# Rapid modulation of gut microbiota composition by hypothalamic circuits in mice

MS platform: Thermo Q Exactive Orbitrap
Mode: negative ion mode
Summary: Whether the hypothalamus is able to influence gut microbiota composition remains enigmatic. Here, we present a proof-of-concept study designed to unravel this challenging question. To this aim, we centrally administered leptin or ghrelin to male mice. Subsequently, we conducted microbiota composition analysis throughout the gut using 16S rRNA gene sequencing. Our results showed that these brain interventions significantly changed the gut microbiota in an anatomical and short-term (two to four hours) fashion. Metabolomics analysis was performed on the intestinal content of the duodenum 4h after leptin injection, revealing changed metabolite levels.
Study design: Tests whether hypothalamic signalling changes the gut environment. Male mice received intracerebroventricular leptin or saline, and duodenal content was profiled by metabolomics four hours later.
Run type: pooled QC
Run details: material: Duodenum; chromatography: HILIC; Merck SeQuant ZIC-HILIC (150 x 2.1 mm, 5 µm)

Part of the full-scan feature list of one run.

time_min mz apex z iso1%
5.09 94.973 3.7e4 - -
5.15 265.019 2.0e5 - -
5.15 197.032 2.0e5 - -
5.15 108.021 8.9e4 - -
5.15 278.969 8.6e4 - -
5.15 362.103 8.0e4 - -
5.15 189.001 7.0e4 - -
5.15 65.998 4.2e4 - -
5.20 85.030 1.2e5 - -
5.20 158.047 7.3e4 - -
5.20 229.013 5.1e4 - -
5.20 90.986 3.4e4 - -
5.26 236.053 8.2e4 - -
5.26 155.047 4.9e4 - -
5.26 165.043 4.9e4 - -
5.26 229.087 3.8e4 - -
5.31 132.869 6.2e5 - -
5.31 706.313 7.2e4 - -
5.31 182.924 6.7e4 - -
5.31 447.134 4.6e4 - -
5.31 228.903 4.5e4 - -
5.37 163.062 1.5e5 - -
5.37 134.001 1.2e5 - -
5.37 555.320 4.7e4 - -
5.42 183.057 6.3e4 - -
5.42 184.985 4.6e4 - -
5.42 193.018 4.6e4 - -
5.48 182.983 3.9e5 - -
5.48 145.015 3.0e5 - -
5.48 228.985 2.0e5 - -
5.48 91.028 1.9e5 - -
5.48 480.276 5.8e4 - -
5.48 73.030 2.3e4 - -
5.53 168.982 1.5e5 - -
5.53 91.991 1.4e5 - -
5.53 185.057 3.6e4 - -
5.64 68.995 6.5e5 - -
5.64 514.245 6.3e5 1 26
5.64 514.317 5.8e5 - -
5.64 514.211 8.3e4 - -
